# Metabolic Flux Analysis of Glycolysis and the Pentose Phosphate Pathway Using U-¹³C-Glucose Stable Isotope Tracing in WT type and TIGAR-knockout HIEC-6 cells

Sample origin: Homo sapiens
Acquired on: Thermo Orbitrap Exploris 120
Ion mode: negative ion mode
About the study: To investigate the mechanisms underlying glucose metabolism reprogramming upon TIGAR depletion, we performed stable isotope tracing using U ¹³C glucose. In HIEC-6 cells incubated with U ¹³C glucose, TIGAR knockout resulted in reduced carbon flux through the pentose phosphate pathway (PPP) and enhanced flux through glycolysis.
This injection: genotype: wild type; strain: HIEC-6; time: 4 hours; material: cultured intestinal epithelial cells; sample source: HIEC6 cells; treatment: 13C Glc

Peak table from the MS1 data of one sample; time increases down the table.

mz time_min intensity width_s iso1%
363.9851 4.02 1.0e6 4 -
388.0380 4.02 8.2e5 2 -
634.0563 4.02 7.9e5 3 -
1043.5518 4.03 1.2e6 9 -
76.2560 4.03 7.6e5 1 -
137.7590 4.03 6.6e5 6 -
158.2599 4.03 6.5e5 10 -
97.7838 4.03 5.9e5 8 -
1003.5530 4.04 1.3e6 2 -
117.2580 4.04 5.3e5 5 -
96.7571 4.04 8.0e5 7 -
178.7607 4.04 4.9e5 2 -
783.0256 4.05 6.6e5 3 -
316.9788 4.05 5.5e5 2 -
469.0508 4.06 1.5e6 12 -
106.7838 4.06 1.4e6 5 -
534.0227 4.06 1.9e6 2 -
452.0198 4.06 1.6e6 2 -
780.0313 4.06 1.5e6 2 -
288.0137 4.06 6.1e5 1 -
616.0250 4.07 1.6e6 3 -
370.0167 4.07 1.5e6 2 -
387.0132 4.07 1.5e6 7 -
882.0519 4.07 1.1e6 4 -
826.0683 4.07 1.1e6 2 -
862.0348 4.07 7.8e5 2 -
291.0074 4.08 1.2e6 10 -
252.0466 4.08 9.4e5 2 -
390.0337 4.08 8.8e5 9 -
1015.0310 4.08 5.5e5 2 -
964.0555 4.09 9.1e5 2 -
117.2580 4.09 5.3e5 7 -
891.0248 4.09 1.1e6 5 -
731.0116 4.09 5.9e5 2 -
223.0128 4.10 1.0e6 2 -
469.0070 4.10 1.7e6 7 -
472.0370 4.10 1.2e6 4 -
427.0190 4.10 8.3e5 3 -
691.9967 4.11 4.8e5 2 -
551.0585 4.12 1.7e6 3 -
305.0141 4.12 1.6e6 4 -
223.0273 4.12 1.1e6 11 -
740.0028 4.12 1.1e6 6 -
1014.5308 4.12 1.1e6 11 -
387.0031 4.12 6.9e5 4 -
305.0416 4.12 5.5e5 2 -
269.7890 4.12 3.5e5 4 -
856.0778 4.13 1.7e6 4 -
469.0117 4.13 8.4e5 7 -
938.0813 4.13 8.1e5 4 -
74.0247 4.13 1.5e6 4 -
201.0575 4.14 8.0e5 4 -
225.0272 4.14 4.6e5 4 -
259.0911 4.14 1.6e6 3 -
119.0543 4.14 7.1e5 3 -
552.0499 4.14 5.9e5 5 -
633.0005 4.15 1.3e6 6 -
964.0547 4.15 4.6e5 2 -
932.0261 4.15 1.3e6 12 -
529.0697 4.15 7.8e5 5 -
99.0063 4.15 5.2e5 6 -
857.0820 4.15 4.4e5 3 -
96.7570 4.16 5.1e5 1 -
178.7610 4.16 4.1e5 6 -
986.0114 4.17 1.1e6 8 -
932.5282 4.17 6.3e5 7 -
158.2600 4.17 4.4e5 4 -
973.0276 4.17 1.4e6 2 -
715.0785 4.17 9.7e5 2 -
447.0348 4.17 4.4e5 7 -
114.9493 4.18 5.9e5 7 -
551.0541 4.18 1.2e6 2 -
223.0128 4.19 9.8e5 3 -
657.9999 4.19 7.0e5 7 -
607.0178 4.19 4.9e5 6 -
904.0089 4.19 1.0e6 8 -
269.7848 4.19 2.6e5 2 -
305.0346 4.20 1.3e6 4 -
76.2560 4.20 4.4e5 2 -
1026.5117 4.20 4.2e5 6 -
575.9970 4.20 3.7e5 8 -
116.9285 4.21 1.5e6 8 -
973.5294 4.21 1.1e6 12 -
96.7570 4.21 4.1e5 3 -
509.0215 4.21 1.2e6 15 -
1043.5517 4.21 9.0e5 4 -
492.9902 4.22 1.2e6 11 -
447.0668 4.22 2.1e5 4 -
726.9940 4.22 5.0e5 11 -
903.5073 4.22 5.4e5 5 -
328.9844 4.22 3.8e5 3 -
1026.0096 4.23 6.8e5 6 -
633.0692 4.23 6.2e5 3 -
365.0315 4.23 3.2e5 8 -
527.9906 4.23 2.9e5 4 -
783.0253 4.23 2.7e5 2 -
938.0809 4.23 2.4e5 4 -
727.9922 4.23 7.6e5 9 -
209.0044 4.23 4.2e5 4 -
271.0701 4.23 2.8e5 3 -
862.0039 4.24 6.5e5 5 58
985.5102 4.24 4.3e5 2 -
808.9974 4.24 3.1e5 4 -
731.0124 4.24 7.8e5 11 -
905.0106 4.24 4.3e5 5 -
850.0228 4.24 3.9e5 2 -
821.5040 4.24 3.6e5 5 -
410.9872 4.25 1.0e6 19 -
644.9910 4.25 7.2e5 11 -
591.0246 4.25 6.5e5 11 -
469.0119 4.25 4.0e5 3 -
987.0137 4.25 4.0e5 3 -
1015.0322 4.25 3.8e5 2 -
895.0186 4.25 2.5e5 11 -
91.2231 4.25 1.8e5 3 -
649.0093 4.25 9.6e5 14 22
944.0067 4.25 8.4e5 4 -
485.0032 4.25 4.9e5 4 -
463.0122 4.25 1.7e5 5 -
567.0064 4.26 7.1e5 17 -
891.9990 4.26 2.5e5 5 -
318.9800 4.26 1.9e5 6 -
563.9858 4.26 1.2e6 14 -
645.9888 4.26 8.1e5 10 -
387.0035 4.26 2.2e5 2 -
552.0502 4.26 1.9e5 4 -
345.0154 4.27 8.4e5 16 -
562.9879 4.27 7.5e5 10 -
482.9796 4.27 5.4e5 6 -
780.0008 4.27 4.6e5 7 -
933.0290 4.27 2.8e5 4 -
235.9698 4.27 2.1e5 2 -
235.9791 4.27 2.1e5 3 -
775.0787 4.27 1.9e5 4 -
1002.0039 4.27 1.8e5 3 -
813.0153 4.27 4.7e5 8 -
739.5014 4.27 1.9e5 2 -
960.9999 4.27 1.8e5 3 -
937.0027 4.27 2.4e5 3 -
792.4833 4.27 2.4e5 6 -
1003.0520 4.28 3.2e5 3 -
564.9851 4.28 2.9e5 5 -
400.9839 4.28 2.3e5 7 -
529.0697 4.28 2.1e5 2 -
141.0606 4.28 1.5e5 1 -
398.9819 4.28 1.0e6 13 -
141.0139 4.28 1.0e6 5 -
224.0269 4.28 1.6e5 7 -
873.9844 4.29 5.3e5 7 -
914.9865 4.29 4.9e5 7 -
996.9898 4.29 4.1e5 3 -
402.9999 4.29 2.9e5 6 -
945.0098 4.29 2.3e5 4 -
316.9788 4.29 7.4e5 17 -
955.9878 4.29 4.2e5 6 -
401.1299 4.29 1.5e5 3 -
318.9744 4.30 4.0e5 6 -
411.9905 4.30 1.6e5 2 -
239.0597 4.30 1.5e5 2 -
832.9832 4.30 6.7e5 5 -
1008.9697 4.30 5.5e5 7 -
968.4700 4.30 1.7e5 6 -
423.1120 4.31 1.8e6 3 11
483.1331 4.31 2.5e5 2 -
956.4890 4.31 2.2e5 3 -
317.9767 4.31 1.6e6 18 -
223.0276 4.31 4.8e5 2 -
400.9768 4.31 4.3e5 3 -
218.9583 4.31 3.2e5 15 -
505.1151 4.31 3.1e5 2 -
915.9606 4.31 2.5e5 5 -
1037.9908 4.31 2.3e5 6 -
483.9869 4.31 2.3e5 5 -
780.5022 4.31 1.8e5 2 -
211.0757 4.31 1.7e5 3 -
668.9771 4.31 1.5e5 4 -
1019.0031 4.31 1.5e5 3 -
803.9618 4.31 3.1e5 5 -
997.4901 4.31 1.8e5 4 -
791.9818 4.32 4.8e5 7 -
750.9557 4.32 2.2e5 10 -
751.4818 4.32 1.7e5 6 -
223.0276 4.33 4.3e5 1 -
915.4874 4.33 2.5e5 4 -
778.9921 4.33 2.5e5 11 -
874.4861 4.33 3.2e5 6 -
885.9655 4.33 3.0e5 7 -
897.9453 4.33 1.9e5 2 -
833.4850 4.34 2.8e5 7 -
551.0045 4.34 2.0e5 4 -
641.0904 4.34 1.8e5 17 -
709.9787 4.34 2.8e5 4 51
632.9520 4.34 1.6e5 8 -
783.0261 4.35 2.0e5 7 -
832.9593 4.35 1.7e5 5 -
926.9667 4.35 5.4e5 10 42
203.0230 4.35 2.3e5 8 -
977.0209 4.35 2.1e5 5 -
1038.4925 4.35 1.7e5 2 -
191.9838 4.36 7.2e5 9 -
